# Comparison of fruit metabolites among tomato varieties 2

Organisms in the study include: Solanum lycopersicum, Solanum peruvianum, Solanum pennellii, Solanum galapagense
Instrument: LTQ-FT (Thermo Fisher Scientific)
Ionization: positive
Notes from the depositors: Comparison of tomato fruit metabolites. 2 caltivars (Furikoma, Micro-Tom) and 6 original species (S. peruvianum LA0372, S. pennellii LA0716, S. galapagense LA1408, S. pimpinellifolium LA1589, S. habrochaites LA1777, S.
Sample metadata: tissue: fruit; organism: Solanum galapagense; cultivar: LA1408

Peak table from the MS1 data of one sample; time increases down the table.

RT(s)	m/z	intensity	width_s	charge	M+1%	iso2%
1310	143.118	1.3e4	56	-	-	-
1310	810.436	1.0e4	27	-	-	-
1312	1010.655	5.2e4	6	-	-	-
1312	457.171	1.8e4	8	-	-	-
1312	610.297	7.9e3	11	-	-	-
1314	266.233	3.4e4	25	-	-	-
1314	1032.512	3.2e4	9	-	-	-
1314	294.264	2.0e4	35	-	-	-
1315	609.271	6.1e4	85	-	-	-
1315	516.763	1.5e4	11	-	-	-
1315	810.882	8.8e3	13	-	-	-
1317	376.034	5.6e4	182	-	-	-
1317	537.125	3.2e4	7	-	-	-
1317	249.206	3.0e4	17	-	-	-
1317	1227.607	2.3e4	7	-	-	-
1319	1146.907	1.7e4	13	-	-	-
1319	541.282	1.6e4	23	-	-	-
1321	773.435	1.0e5	7	-	-	-
1321	1211.574	8.3e4	7	1	69	-
1321	1215.608	7.1e4	9	1	56	-
1321	593.370	7.0e4	7	-	-	-
1321	473.203	6.5e4	9	-	-	-
1321	555.297	6.0e4	9	-	-	-
1321	759.455	5.1e4	7	-	-	-
1321	739.429	4.3e4	15	-	-	-
1321	755.425	2.6e4	7	-	-	-
1321	1195.534	1.8e4	11	1	68	-
1321	457.163	1.4e4	15	-	-	-
1323	380.034	8.5e4	7	-	-	-
1323	300.128	1.6e4	7	-	-	-
1323	379.035	1.2e4	50	-	-	-
1325	431.317	3.1e4	9	-	-	-
1325	282.113	2.5e4	7	-	-	-
1325	198.185	1.3e4	7	-	-	-
1326	236.184	6.0e4	44	-	-	-
1326	377.042	5.8e4	19	-	-	-
1326	693.278	4.2e4	10	-	-	-
1326	377.036	1.2e4	19	-	-	-
1331	1213.544	2.8e4	6	-	-	-
1333	1197.549	9.9e4	14	1	74	-
1333	595.388	6.3e4	8	-	-	-
1333	1033.537	5.3e4	8	-	-	-
1333	1197.506	3.1e4	8	-	-	-
1333	249.206	3.0e4	20	-	-	-
1333	517.766	2.8e4	8	-	-	-
1335	579.392	7.7e4	12	-	-	-
1335	872.509	5.4e4	8	-	-	-
1335	416.355	5.3e4	8	-	-	-
1335	619.212	4.8e4	12	-	-	-
1335	1199.111	4.0e4	12	-	-	-
1335	295.103	3.4e4	14	-	-	-
1335	903.501	2.5e4	10	-	-	-
1335	1198.051	2.2e4	8	-	-	-
1335	325.114	2.2e4	8	-	-	-
1335	1036.530	1.9e4	8	-	-	-
1335	207.159	1.1e4	48	-	-	-
1336	457.150	1.6e4	16	-	-	-
1338	142.098	9.2e4	50	-	-	-
1338	609.222	3.1e4	12	-	-	-
1338	741.428	1.9e4	12	-	-	-
1340	377.042	5.3e4	6	-	-	-
1340	198.186	1.4e4	18	-	-	-
1344	743.371	8.2e4	8	-	-	-
1344	435.123	6.4e4	12	-	-	-
1344	294.264	1.3e4	28	-	-	-
1346	553.287	5.9e4	8	-	-	-
1346	330.132	5.7e4	13	1	33	-
1346	540.605	1.1e4	10	-	-	-
1346	1124.683	9.6e3	17	-	-	-
1348	379.039	6.3e4	111	-	-	-
1348	834.579	4.8e4	8	-	-	-
1348	266.233	3.2e4	35	-	-	-
1348	610.274	2.5e4	106	-	-	-
1348	308.001	1.2e4	40	-	-	-
1350	377.042	5.5e4	23	-	-	-
1350	469.355	2.4e4	52	-	-	-
1352	1123.680	1.3e4	44	-	-	-
1354	142.098	8.5e4	26	-	-	-
1354	447.123	3.6e4	9	-	-	-
1354	327.108	2.7e4	7	-	-	-
1356	1179.583	4.9e4	8	1	72	-
1356	810.397	2.5e4	61	-	-	-
1356	391.285	9.5e3	19	-	-	-
1356	469.348	7.2e3	11	-	-	-
1358	1102.702	2.2e4	41	1	36	-
1358	224.186	1.4e4	9	-	-	-
1358	380.037	9.9e3	31	-	-	-
1358	377.034	4.1e3	10	-	-	-
1360	465.140	8.9e4	8	-	-	-
1360	553.286	2.6e4	8	-	-	-
1360	465.134	1.4e4	8	-	-	-
1360	1119.728	1.3e4	30	-	-	-
1360	207.159	9.4e3	9	-	-	-
1361	1046.556	6.8e4	8	-	-	-
1361	507.151	5.8e4	8	-	-	-
1361	236.184	5.1e4	31	-	-	-
1361	590.407	3.1e4	9	-	-	-
1361	610.306	7.1e3	20	-	-	-
1361	217.040	6.8e3	26	-	-	-
1364	887.502	3.9e4	9	-	-	-
